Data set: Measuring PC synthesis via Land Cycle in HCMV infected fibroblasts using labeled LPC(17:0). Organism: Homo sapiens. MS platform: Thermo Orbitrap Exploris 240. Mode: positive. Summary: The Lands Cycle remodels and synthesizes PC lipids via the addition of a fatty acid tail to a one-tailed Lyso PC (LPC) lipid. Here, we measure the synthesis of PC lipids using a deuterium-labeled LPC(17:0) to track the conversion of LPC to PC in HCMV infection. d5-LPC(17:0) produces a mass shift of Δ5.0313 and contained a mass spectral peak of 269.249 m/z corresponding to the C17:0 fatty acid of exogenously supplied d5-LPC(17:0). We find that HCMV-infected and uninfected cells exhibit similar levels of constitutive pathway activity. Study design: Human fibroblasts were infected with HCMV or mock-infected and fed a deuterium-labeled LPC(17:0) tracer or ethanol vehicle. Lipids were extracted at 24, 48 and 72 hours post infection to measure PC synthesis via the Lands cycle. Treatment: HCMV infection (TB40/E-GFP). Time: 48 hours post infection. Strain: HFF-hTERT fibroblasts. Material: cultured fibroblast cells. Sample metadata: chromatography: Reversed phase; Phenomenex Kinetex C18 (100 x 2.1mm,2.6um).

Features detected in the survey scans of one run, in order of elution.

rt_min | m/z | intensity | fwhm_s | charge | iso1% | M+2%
13.20 | 999.813 | 1.2e5 | 7 | 1 | 72 | -
13.20 | 869.792 | 8.9e4 | 6 | 1 | 68 | -
13.20 | 1458.275 | 7.7e4 | 17 | - | - | -
13.20 | 282.279 | 5.6e4 | 52 | - | - | -
13.20 | 1092.988 | 5.5e4 | 11 | 1 | 67 | -
13.22 | 958.879 | 7.0e5 | 13 | 1 | 69 | -
13.22 | 1042.972 | 3.0e5 | 12 | 1 | 81 | 40
13.22 | 894.826 | 2.3e5 | 5 | 1 | 60 | 28
13.22 | 864.836 | 1.8e5 | 5 | 1 | 55 | -
13.22 | 948.931 | 1.7e5 | 6 | 1 | 63 | -
13.22 | 963.834 | 1.5e5 | 7 | 1 | 64 | -
13.22 | 978.920 | 1.1e5 | 5 | 1 | 73 | -
13.22 | 417.144 | 5.4e4 | 39 | - | - | -
13.23 | 745.625 | 4.0e5 | 4 | 1 | 42 | 12
13.23 | 766.743 | 2.8e5 | 5 | 1 | 59 | -
13.23 | 1373.178 | 1.9e5 | 19 | 1 | 94 | -
13.23 | 797.639 | 7.6e4 | 3 | - | - | -
13.23 | 1004.954 | 6.6e4 | 13 | 1 | 95 | -
13.23 | 1378.133 | 5.8e4 | 28 | 1 | 101 | -
13.24 | 794.774 | 4.3e5 | 4 | 1 | 44 | 15
13.24 | 1436.315 | 2.1e5 | 3 | 1 | 114 | -
13.24 | 762.711 | 1.9e5 | 6 | 1 | 72 | -
13.24 | 846.805 | 1.6e5 | 4 | 1 | 63 | -
13.24 | 767.667 | 1.4e5 | 5 | 1 | 54 | 35
13.24 | 1054.796 | 1.4e5 | 4 | 2 | 145 | -
13.24 | 944.842 | 1.2e5 | 5 | 1 | 69 | -
13.24 | 1432.363 | 1.1e5 | 3 | - | - | -
13.24 | 780.758 | 1.0e5 | 5 | 1 | 66 | -
13.24 | 806.774 | 8.5e4 | 4 | 1 | 74 | -
13.24 | 1119.928 | 6.3e4 | 3 | 1 | 90 | -
13.24 | 554.347 | 5.9e4 | 24 | - | - | -
13.26 | 800.727 | 1.5e5 | 5 | 1 | 52 | -
13.26 | 885.824 | 8.8e4 | 4 | - | - | -
13.26 | 1457.271 | 7.2e4 | 23 | - | - | -
13.26 | 805.683 | 6.9e4 | 5 | - | - | -
13.26 | 1028.935 | 5.9e4 | 4 | 1 | 99 | -
13.28 | 1030.973 | 8.6e4 | 7 | - | - | -
13.28 | 1034.910 | 6.6e4 | 9 | 1 | 69 | -
13.28 | 906.258 | 5.6e4 | 26 | - | - | -
13.30 | 920.842 | 3.3e5 | 7 | 1 | 71 | 30
13.30 | 946.879 | 2.2e5 | 9 | 1 | 60 | -
13.30 | 1054.952 | 1.9e5 | 6 | 1 | 101 | 36
13.30 | 1004.936 | 1.9e5 | 6 | 1 | 82 | -
13.30 | 925.797 | 1.1e5 | 7 | 1 | 71 | -
13.30 | 1460.289 | 7.0e4 | 12 | - | - | -
13.30 | 1020.873 | 6.2e4 | 6 | 1 | 96 | -
13.30 | 890.852 | 5.8e4 | 7 | 1 | 78 | -
13.30 | 974.946 | 5.4e4 | 7 | 1 | 77 | -
13.31 | 970.858 | 3.4e5 | 6 | 1 | 76 | 29
13.31 | 975.813 | 6.9e4 | 5 | 1 | 73 | -
13.34 | 820.790 | 2.1e5 | 5 | 1 | 58 | -
13.34 | 771.641 | 2.0e5 | 6 | 1 | 72 | -
13.34 | 978.941 | 1.8e5 | 4 | 1 | 71 | 29
13.34 | 1375.191 | 1.7e5 | 16 | 1 | 66 | 35
13.34 | 1068.989 | 1.5e5 | 9 | 1 | 81 | 36
13.34 | 792.758 | 1.4e5 | 5 | 1 | 64 | -
13.34 | 777.722 | 7.9e4 | 5 | - | - | -
13.34 | 1459.284 | 6.7e4 | 30 | - | - | -
13.34 | 989.850 | 6.4e4 | 9 | 1 | 83 | -
13.34 | 929.792 | 5.5e4 | 5 | - | - | -
13.35 | 996.873 | 3.0e5 | 6 | 1 | 76 | 27
13.35 | 913.818 | 2.7e5 | 5 | 1 | 71 | 23
13.35 | 1080.967 | 1.5e5 | 7 | 1 | 72 | 47
13.35 | 972.894 | 1.4e5 | 15 | - | - | -
13.35 | 950.910 | 1.0e5 | 7 | 1 | 80 | -
13.37 | 1001.828 | 8.5e4 | 5 | 1 | 63 | -
13.38 | 910.836 | 1.3e5 | 5 | 1 | 69 | -
13.38 | 831.698 | 1.0e5 | 5 | 1 | 46 | -
13.38 | 1056.989 | 5.5e4 | 7 | - | - | -
13.39 | 826.743 | 2.2e5 | 5 | 1 | 55 | -
13.41 | 946.858 | 2.0e5 | 7 | 1 | 68 | 26
13.41 | 1091.806 | 1.2e5 | 4 | 2 | 147 | -
13.41 | 1004.957 | 1.1e5 | 5 | 1 | 70 | -
13.41 | 425.174 | 1.0e5 | 205 | - | - | -
13.41 | 973.898 | 1.0e5 | 15 | - | - | -
13.41 | 1030.951 | 9.6e4 | 6 | 1 | 100 | -
13.42 | 1018.972 | 6.1e5 | 5 | 1 | 78 | 28
13.42 | 939.834 | 1.7e5 | 6 | 1 | 69 | 33
13.42 | 1010.910 | 1.1e5 | 15 | 1 | 69 | -
13.42 | 976.925 | 8.5e4 | 5 | 1 | 72 | -
13.42 | 1095.004 | 6.1e4 | 15 | - | - | -
13.42 | 661.493 | 5.2e4 | 26 | - | - | -
13.45 | 743.667 | 3.1e5 | 4 | 1 | 49 | -
13.45 | 822.805 | 2.5e5 | 5 | 1 | 54 | 17
13.45 | 738.712 | 2.4e5 | 5 | 1 | 55 | -
13.46 | 369.352 | 6.5e5 | 6 | - | - | -
13.48 | 797.656 | 3.5e5 | 5 | 1 | 51 | -
13.48 | 846.805 | 2.9e5 | 6 | 1 | 63 | -
13.48 | 818.774 | 2.5e5 | 5 | 1 | 63 | -
13.48 | 803.738 | 2.0e5 | 5 | 1 | 53 | -
13.48 | 1030.972 | 1.3e5 | 7 | 1 | 72 | -
13.48 | 1002.941 | 8.3e4 | 7 | 1 | 96 | -
13.48 | 858.805 | 7.4e4 | 4 | - | - | -
13.48 | 832.790 | 6.9e4 | 4 | 1 | 72 | -
13.48 | 1022.889 | 6.2e4 | 13 | - | - | -
13.49 | 1044.988 | 6.8e5 | 7 | 1 | 65 | 28
13.49 | 965.850 | 2.2e5 | 7 | 1 | 77 | 31
13.49 | 934.857 | 7.0e4 | 5 | 1 | 71 | -
13.49 | 981.824 | 5.7e4 | 6 | - | - | -
13.49 | 1034.910 | 5.7e4 | 6 | - | - | -
13.49 | 1017.960 | 5.5e4 | 7 | - | - | -
13.52 | 766.580 | 5.3e4 | 52 | - | - | -
13.53 | 1071.004 | 3.1e5 | 8 | 1 | 80 | 31
13.53 | 950.947 | 7.4e4 | 4 | 1 | 71 | -
13.54 | 209.117 | 6.2e5 | 52 | - | - | -
13.54 | 764.727 | 1.4e5 | 6 | 1 | 53 | -
13.54 | 991.865 | 1.2e5 | 7 | 1 | 83 | 27
13.54 | 848.818 | 9.3e4 | 9 | 1 | 78 | -
13.54 | 769.684 | 7.9e4 | 5 | - | - | -
13.54 | 1485.302 | 7.1e4 | 21 | 1 | 103 | -
13.56 | 1401.209 | 1.6e5 | 22 | - | - | -
13.56 | 980.935 | 1.4e5 | 4 | 1 | 75 | -
13.56 | 1056.989 | 6.7e4 | 8 | 1 | 82 | 70
13.56 | 977.828 | 6.3e4 | 9 | 1 | 58 | -
13.56 | 1028.957 | 5.6e4 | 6 | - | - | -
13.56 | 922.878 | 5.5e4 | 8 | - | - | -
13.56 | 1406.164 | 5.2e4 | 21 | - | - | -
13.57 | 896.841 | 2.3e5 | 5 | 1 | 68 | -
13.57 | 802.743 | 1.4e5 | 5 | - | - | -
13.57 | 1128.315 | 6.6e4 | 4 | 2 | 153 | -
13.57 | 1036.926 | 6.0e4 | 8 | - | - | -
13.59 | 972.873 | 2.4e5 | 10 | 1 | 81 | 25
13.59 | 1056.967 | 1.3e5 | 9 | 1 | 77 | 37
13.59 | 892.868 | 7.6e4 | 6 | 1 | 62 | -
13.59 | 886.836 | 7.0e4 | 5 | 1 | 89 | -
13.59 | 807.698 | 6.8e4 | 3 | - | - | -
13.60 | 976.962 | 7.0e4 | 4 | - | - | -
13.61 | 927.812 | 2.8e5 | 5 | 1 | 65 | 26
13.61 | 964.904 | 1.0e5 | 3 | 1 | 72 | -
13.61 | 1032.988 | 7.3e4 | 7 | 1 | 69 | -
13.63 | 1006.951 | 6.0e5 | 5 | 1 | 74 | 31
13.63 | 623.576 | 1.5e5 | 6 | 1 | 38 | -
13.63 | 948.894 | 1.2e5 | 8 | 1 | 89 | -
13.63 | 992.935 | 1.2e5 | 5 | 1 | 65 | -
13.63 | 999.892 | 8.8e4 | 10 | - | - | -
13.63 | 1082.983 | 6.1e4 | 8 | 1 | 77 | -
13.64 | 731.667 | 5.2e5 | 4 | 1 | 54 | 15
13.64 | 810.806 | 3.5e5 | 4 | 1 | 70 | -
13.64 | 726.712 | 2.4e5 | 5 | 1 | 51 | -
13.65 | 974.910 | 2.1e5 | 6 | 1 | 63 | 22
13.65 | 1466.361 | 1.5e5 | 3 | 1 | 83 | -
13.65 | 1402.213 | 1.5e5 | 21 | 1 | 93 | 90
13.65 | 1059.004 | 7.5e4 | 6 | 1 | 81 | -
13.65 | 1408.177 | 5.4e4 | 16 | - | - | -
13.67 | 779.737 | 4.3e5 | 4 | 1 | 59 | 13
13.67 | 649.591 | 1.7e5 | 6 | 1 | 38 | -
13.67 | 998.889 | 1.4e5 | 10 | - | - | -
13.67 | 1018.988 | 1.0e5 | 3 | 1 | 79 | -
13.67 | 467.262 | 9.8e4 | 21 | - | - | -
13.67 | 918.883 | 6.7e4 | 5 | 1 | 84 | -
13.67 | 1000.895 | 5.6e4 | 7 | - | - | -
13.67 | 700.252 | 5.6e4 | 116 | - | - | -
13.67 | 790.558 | 5.2e4 | 44 | - | - | -
13.68 | 1487.422 | 5.6e5 | 4 | 1 | 121 | 65
13.68 | 1032.967 | 5.5e5 | 5 | 1 | 81 | 33
13.68 | 953.828 | 2.7e5 | 5 | 1 | 59 | 23
13.68 | 834.805 | 2.2e5 | 5 | 1 | 65 | -
13.68 | 808.789 | 2.1e5 | 6 | 1 | 73 | -
13.68 | 825.670 | 2.0e5 | 5 | 1 | 69 | -
13.68 | 828.758 | 1.5e5 | 4 | 1 | 60 | -
13.68 | 990.957 | 1.4e5 | 3 | 1 | 87 | -
13.68 | 766.743 | 1.3e5 | 5 | - | - | -
13.68 | 842.660 | 1.3e5 | 3 | - | - | -
13.68 | 1147.959 | 1.2e5 | 4 | 1 | 99 | -
13.68 | 1018.951 | 1.2e5 | 5 | 1 | 78 | -
13.68 | 1572.520 | 1.1e5 | 4 | - | - | -
13.68 | 1509.354 | 1.1e5 | 3 | - | - | -
13.68 | 1097.020 | 7.1e4 | 9 | 1 | 78 | -
13.68 | 893.657 | 5.8e4 | 4 | - | - | -
13.68 | 808.753 | 5.7e4 | 3 | - | - | -
13.68 | 815.641 | 5.5e4 | 4 | - | - | -
13.70 | 1012.924 | 1.2e5 | 12 | 1 | 64 | -
13.70 | 990.920 | 9.7e4 | 6 | 1 | 99 | -
13.70 | 355.070 | 9.5e4 | 15 | - | - | -
13.70 | 484.275 | 5.9e4 | 36 | - | - | -
13.70 | 906.258 | 5.7e4 | 40 | - | - | -
13.71 | 626.233 | 5.4e4 | 13 | - | - | -
13.72 | 1165.824 | 9.5e4 | 4 | 2 | 173 | -
13.72 | 1024.905 | 7.4e4 | 8 | 1 | 64 | -
13.74 | 936.894 | 3.2e5 | 5 | 1 | 64 | 13
13.74 | 1020.988 | 2.1e5 | 5 | 1 | 65 | -
13.74 | 941.850 | 8.1e4 | 3 | - | - | -
13.74 | 1000.925 | 8.1e4 | 6 | 1 | 82 | -
13.75 | 848.821 | 1.4e5 | 7 | 1 | 75 | -
13.75 | 820.790 | 1.1e5 | 6 | 1 | 64 | -
13.76 | 799.672 | 1.4e5 | 5 | 1 | 54 | -
13.76 | 979.847 | 5.3e4 | 9 | - | - | -
13.79 | 1047.004 | 6.4e5 | 6 | 1 | 75 | 29
13.79 | 974.889 | 1.9e5 | 8 | 1 | 81 | 30
13.79 | 968.868 | 1.8e5 | 7 | 1 | 42 | -
13.79 | 1058.982 | 9.6e4 | 7 | 1 | 90 | -
13.79 | 1004.957 | 7.4e4 | 7 | 1 | 83 | -
13.80 | 854.774 | 3.7e5 | 5 | 1 | 65 | 23
13.80 | 938.867 | 2.7e5 | 4 | 1 | 67 | 25
13.80 | 967.866 | 1.7e5 | 7 | - | - | -
13.80 | 859.729 | 1.7e5 | 5 | 1 | 66 | -
13.80 | 1032.989 | 1.2e5 | 5 | 1 | 83 | -
13.80 | 1430.243 | 9.3e4 | 25 | - | - | -
13.82 | 936.873 | 5.2e4 | 7 | 1 | 78 | -
13.83 | 1073.020 | 5.9e5 | 7 | 1 | 66 | 24
13.83 | 1030.972 | 6.2e4 | 7 | 1 | 87 | -
13.85 | 993.881 | 2.2e5 | 7 | 1 | 73 | 26
13.85 | 1059.004 | 1.2e5 | 7 | 1 | 73 | -
13.86 | 1202.833 | 8.4e4 | 3 | 2 | 117 | -
13.87 | 838.837 | 7.4e4 | 5 | 1 | 59 | -
13.87 | 754.741 | 6.4e4 | 6 | - | - | -
13.89 | 766.743 | 5.1e5 | 5 | 1 | 58 | 14
13.89 | 771.698 | 4.9e5 | 5 | 1 | 63 | 17
13.89 | 850.836 | 4.5e5 | 5 | 1 | 72 | 26
13.89 | 804.758 | 1.7e5 | 6 | 1 | 58 | -
13.89 | 1429.240 | 1.1e5 | 24 | - | - | -
13.89 | 888.852 | 1.0e5 | 5 | 1 | 75 | -
13.89 | 809.714 | 8.8e4 | 4 | 1 | 72 | -
13.89 | 787.672 | 7.5e4 | 3 | - | - | -
13.89 | 808.790 | 7.1e4 | 4 | - | - | -
13.89 | 1084.998 | 5.8e4 | 7 | 1 | 100 | -
13.90 | 1014.941 | 3.3e5 | 7 | 1 | 62 | 23
13.90 | 1099.036 | 1.8e5 | 5 | 1 | 66 | 30
13.90 | 1000.905 | 1.4e5 | 7 | 1 | 77 | 27
13.91 | 1019.897 | 7.6e4 | 7 | 1 | 74 | -
13.91 | 950.910 | 5.2e4 | 9 | - | - | -
13.94 | 851.789 | 2.6e5 | 3 | - | - | -
13.94 | 934.879 | 2.5e5 | 3 | 1 | 73 | -
13.94 | 904.832 | 2.3e5 | 5 | - | - | -
13.94 | 879.820 | 2.1e5 | 3 | - | - | -
13.94 | 849.772 | 1.6e5 | 4 | - | - | -
13.94 | 788.616 | 1.6e5 | 3 | - | - | -
13.94 | 906.849 | 1.5e5 | 3 | - | - | -
13.94 | 824.770 | 1.3e5 | 2 | - | - | -
13.94 | 1431.253 | 9.5e4 | 19 | 1 | 86 | 40
13.94 | 574.316 | 8.3e4 | 71 | - | - | -
13.94 | 904.743 | 8.2e4 | 74 | - | - | -
13.94 | 919.850 | 7.4e4 | 3 | - | - | -
13.94 | 940.832 | 6.8e4 | 12 | - | - | -
13.94 | 890.816 | 6.7e4 | 12 | - | - | -
13.94 | 661.492 | 6.6e4 | 42 | - | - | -
13.94 | 943.851 | 6.5e4 | 8 | - | - | -
13.94 | 1373.178 | 6.4e4 | 6 | - | - | -
13.94 | 768.707 | 6.4e4 | 37 | - | - | -
13.94 | 866.816 | 5.7e4 | 8 | - | - | -
13.94 | 931.850 | 5.7e4 | 10 | - | - | -
13.94 | 512.264 | 5.6e4 | 73 | - | - | -
13.94 | 722.527 | 5.5e4 | 13 | - | - | -
13.94 | 741.679 | 5.3e4 | 42 | - | - | -
13.94 | 420.219 | 5.2e4 | 93 | - | - | -
13.96 | 924.873 | 2.3e5 | 4 | 1 | 65 | -
13.96 | 1008.967 | 1.4e5 | 5 | 1 | 65 | -
13.96 | 920.899 | 1.1e5 | 6 | 1 | 56 | -
13.96 | 1004.993 | 8.1e4 | 6 | 1 | 78 | -
13.96 | 929.829 | 7.6e4 | 6 | - | - | -
13.98 | 976.925 | 1.1e5 | 7 | 1 | 89 | -
13.98 | 830.774 | 9.1e4 | 4 | 1 | 58 | -
14.00 | 1239.844 | 9.0e4 | 3 | 2 | 130 | -
14.01 | 950.889 | 5.3e5 | 5 | 1 | 71 | 24
14.01 | 1034.983 | 2.7e5 | 5 | 1 | 72 | 37
14.01 | 955.844 | 1.4e5 | 5 | 1 | 50 | -
14.01 | 1020.967 | 5.7e4 | 4 | 1 | 69 | -
14.02 | 1031.009 | 9.3e4 | 6 | 1 | 84 | -
14.02 | 1087.035 | 5.8e4 | 5 | 1 | 62 | -
14.04 | 946.915 | 1.2e5 | 6 | 1 | 67 | -
14.04 | 1002.941 | 8.8e4 | 7 | 1 | 66 | -
14.04 | 1040.956 | 6.5e4 | 12 | 1 | 75 | -
14.04 | 951.870 | 5.5e4 | 4 | 1 | 71 | -
14.05 | 1060.998 | 1.2e5 | 7 | 1 | 71 | -
14.07 | 796.790 | 2.1e5 | 4 | 1 | 55 | -
14.07 | 976.904 | 1.9e5 | 6 | 1 | 71 | 31
14.07 | 775.672 | 1.7e5 | 5 | 1 | 69 | -
14.07 | 1497.412 | 1.2e5 | 3 | - | - | -
14.07 | 546.360 | 6.6e4 | 44 | - | - | -
14.08 | 1522.425 | 2.5e5 | 3 | 1 | 124 | 75
14.08 | 1517.468 | 1.7e5 | 3 | 1 | 97 | -
14.08 | 258.270 | 8.0e4 | 219 | - | - | -
14.08 | 861.745 | 7.1e4 | 3 | 1 | 69 | -
14.08 | 843.672 | 6.9e4 | 3 | 1 | 79 | -
14.09 | 801.688 | 5.1e5 | 6 | 1 | 56 | 13
14.09 | 822.805 | 5.1e5 | 6 | 1 | 61 | -
14.09 | 807.769 | 2.9e5 | 6 | 1 | 65 | -
14.09 | 836.820 | 2.2e5 | 5 | 1 | 65 | -
14.09 | 1543.484 | 1.7e5 | 3 | 1 | 111 | 99
14.09 | 856.789 | 1.6e5 | 5 | 1 | 70 | -
14.09 | 1175.990 | 8.9e4 | 4 | 1 | 79 | -
14.09 | 940.883 | 8.3e4 | 5 | 1 | 60 | -
14.09 | 969.882 | 6.6e4 | 3 | - | - | -
14.09 | 921.687 | 5.2e4 | 3 | - | - | -
14.11 | 964.925 | 3.4e5 | 5 | 1 | 70 | 27
14.11 | 1548.440 | 2.9e5 | 4 | 1 | 122 | 73
14.11 | 1049.020 | 2.3e5 | 5 | 1 | 61 | -
14.11 | 862.836 | 1.4e5 | 6 | 1 | 71 | -
14.11 | 853.701 | 1.3e5 | 4 | 1 | 67 | -
14.11 | 763.731 | 1.1e5 | 6 | 1 | 73 | -
14.11 | 1627.579 | 7.3e4 | 3 | 1 | 130 | 73
14.11 | 1018.988 | 7.2e4 | 4 | 1 | 91 | -
14.12 | 1276.853 | 1.0e5 | 3 | 2 | 152 | -
14.12 | 681.483 | 5.4e4 | 64 | - | - | -
14.16 | 1075.036 | 4.9e5 | 6 | 1 | 73 | 25
14.16 | 995.896 | 2.0e5 | 7 | 1 | 71 | 21
14.16 | 1061.020 | 1.1e5 | 6 | 1 | 55 | -
14.16 | 1032.988 | 7.3e4 | 5 | - | - | -
14.16 | 1002.920 | 5.5e4 | 8 | 1 | 91 | -
14.17 | 806.774 | 1.9e5 | 6 | 1 | 54 | -
14.17 | 890.867 | 1.5e5 | 5 | 1 | 58 | -
14.19 | 811.730 | 1.2e5 | 6 | 1 | 61 | -
14.20 | 1016.957 | 3.7e5 | 7 | 1 | 71 | 25
14.20 | 966.899 | 1.3e5 | 4 | 1 | 82 | 30
14.20 | 1021.912 | 1.1e5 | 5 | 1 | 59 | -
14.20 | 887.760 | 8.4e4 | 5 | 1 | 83 | -
14.22 | 1101.051 | 2.5e5 | 6 | 1 | 74 | 33
14.22 | 882.805 | 2.2e5 | 5 | 1 | 59 | -
14.23 | 1457.271 | 6.7e4 | 22 | 1 | 119 | 89
14.24 | 1029.939 | 5.5e4 | 4 | - | - | -
14.26 | 1313.863 | 8.0e4 | 3 | 2 | 163 | -
14.26 | 1042.972 | 7.6e4 | 9 | 1 | 76 | -
14.26 | 1127.066 | 5.2e4 | 7 | 1 | 97 | -
14.27 | 852.852 | 1.1e5 | 6 | 1 | 57 | -
14.27 | 773.714 | 9.4e4 | 5 | 1 | 66 | -
14.27 | 768.758 | 6.0e4 | 4 | 1 | 68 | -
14.28 | 787.730 | 7.2e4 | 3 | - | - | -
14.28 | 782.774 | 5.9e4 | 3 | - | - | -
14.30 | 794.774 | 1.7e5 | 6 | 1 | 56 | -
14.30 | 878.867 | 1.6e5 | 6 | 1 | 79 | 23
14.30 | 799.729 | 1.6e5 | 6 | 1 | 67 | -
14.30 | 832.789 | 8.8e4 | 5 | 1 | 69 | -
14.30 | 916.883 | 6.6e4 | 4 | - | - | -
14.30 | 866.868 | 6.0e4 | 3 | - | - | -
14.31 | 948.930 | 8.1e4 | 5 | 1 | 73 | -
14.34 | 1033.024 | 7.3e4 | 6 | 1 | 78 | -
14.34 | 1004.957 | 5.8e4 | 7 | 1 | 69 | -
14.35 | 1036.998 | 6.1e4 | 3 | - | - | -
14.38 | 1351.372 | 1.0e5 | 6 | 2 | 133 | -
14.38 | 858.805 | 7.8e4 | 5 | 1 | 65 | -
14.38 | 974.946 | 5.2e4 | 6 | 1 | 72 | -
14.39 | 978.920 | 8.6e4 | 5 | 1 | 58 | -
14.41 | 484.275 | 5.4e4 | 7 | - | - | -
14.45 | 1365.146 | 2.0e5 | 5 | 1 | 82 | 48
14.45 | 992.957 | 1.9e5 | 5 | 1 | 73 | 28
14.45 | 1077.051 | 1.1e5 | 5 | 1 | 105 | 47
14.45 | 1286.008 | 1.1e5 | 5 | 1 | 82 | 48
14.45 | 1004.936 | 7.7e4 | 6 | 1 | 67 | -
14.46 | 1281.052 | 4.5e5 | 5 | 1 | 92 | 44
14.48 | 852.852 | 2.7e5 | 5 | 1 | 61 | 23
14.48 | 1552.472 | 8.4e4 | 3 | 1 | 123 | -
14.49 | 803.703 | 2.3e5 | 5 | 1 | 61 | 12
14.49 | 824.821 | 1.9e5 | 5 | 1 | 63 | 24
14.49 | 1388.382 | 1.0e5 | 3 | 2 | 122 | -
14.49 | 864.851 | 9.5e4 | 6 | 1 | 67 | -
14.49 | 884.820 | 7.6e4 | 5 | 1 | 69 | -
14.49 | 838.836 | 6.0e4 | 3 | - | - | -
14.49 | 1485.302 | 5.7e4 | 19 | - | - | -
14.50 | 813.745 | 5.9e5 | 5 | 1 | 65 | 23
14.50 | 1018.972 | 2.6e5 | 6 | 1 | 59 | 22
14.50 | 878.867 | 1.6e5 | 5 | 1 | 57 | -
14.50 | 850.836 | 1.0e5 | 4 | 1 | 61 | -
14.50 | 830.722 | 9.1e4 | 3 | - | - | -
14.50 | 835.804 | 6.7e4 | 8 | - | - | -
14.52 | 1103.067 | 1.3e5 | 7 | 1 | 87 | 36
14.52 | 829.719 | 8.3e4 | 5 | - | - | -
14.52 | 1023.928 | 6.0e4 | 5 | 1 | 74 | -
14.53 | 279.093 | 1.2e5 | 3 | - | - | -
14.53 | 1486.306 | 6.0e4 | 17 | 1 | 87 | -
14.54 | 1044.989 | 1.1e5 | 7 | 1 | 70 | -
14.54 | 1129.082 | 7.7e4 | 6 | - | - | -
14.59 | 834.805 | 1.1e5 | 5 | - | - | -
14.59 | 918.899 | 6.5e4 | 4 | 1 | 75 | -
14.67 | 865.776 | 5.3e4 | 3 | 1 | 77 | -
14.68 | 860.821 | 9.3e4 | 5 | 1 | 60 | -
14.68 | 944.914 | 8.1e4 | 3 | - | - | -
14.68 | 769.673 | 5.3e4 | 60 | - | - | -
14.70 | 1463.400 | 1.2e5 | 5 | 1 | 77 | -
14.70 | 906.898 | 6.1e4 | 4 | 1 | 84 | -
14.70 | 827.761 | 5.8e4 | 4 | - | - | -
14.70 | 1461.900 | 5.7e4 | 3 | 1 | 138 | -
14.70 | 822.805 | 5.2e4 | 5 | - | - | -
14.71 | 1263.187 | 1.4e5 | 5 | 1 | 85 | 40
14.74 | 1006.951 | 7.6e4 | 4 | 1 | 79 | -
14.78 | 878.817 | 1.0e5 | 45 | - | - | -
14.78 | 1032.967 | 9.3e4 | 6 | 1 | 89 | 27
14.79 | 1117.061 | 5.8e4 | 4 | 1 | 80 | -
14.81 | 1499.410 | 8.5e4 | 4 | 2 | 101 | -
14.87 | 894.899 | 1.2e5 | 5 | 1 | 70 | -
14.87 | 815.761 | 9.6e4 | 5 | 1 | 69 | -
14.87 | 810.805 | 8.7e4 | 5 | 1 | 51 | -
14.89 | 836.821 | 3.3e5 | 4 | 1 | 64 | 18
14.89 | 920.914 | 3.1e5 | 4 | 1 | 64 | 20
14.89 | 841.776 | 2.2e5 | 4 | 1 | 59 | -
14.89 | 369.352 | 2.2e5 | 5 | 1 | 29 | -
14.89 | 906.899 | 5.5e4 | 4 | - | - | -
14.90 | 1536.418 | 6.3e4 | 4 | 2 | 171 | -
14.97 | 862.836 | 7.1e4 | 3 | 1 | 59 | -
15.00 | 1573.429 | 5.8e4 | 3 | 2 | 121 | -
15.08 | 1034.983 | 7.7e4 | 4 | 1 | 79 | -
15.08 | 1610.438 | 5.2e4 | 3 | 2 | 166 | -
15.09 | 1612.437 | 7.4e4 | 6 | 2 | 115 | -
15.12 | 904.832 | 8.9e4 | 36 | - | - | -
15.13 | 1331.249 | 2.5e5 | 4 | 1 | 115 | 61
15.13 | 1415.343 | 7.8e4 | 5 | 1 | 65 | 65
15.15 | 1336.205 | 5.7e4 | 4 | 1 | 94 | -
15.16 | 1649.948 | 6.5e4 | 4 | - | - | -
15.16 | 1647.448 | 5.4e4 | 3 | 2 | 106 | -
15.18 | 1650.446 | 5.6e4 | 3 | - | - | -
15.19 | 559.493 | 7.1e4 | 8 | - | - | -
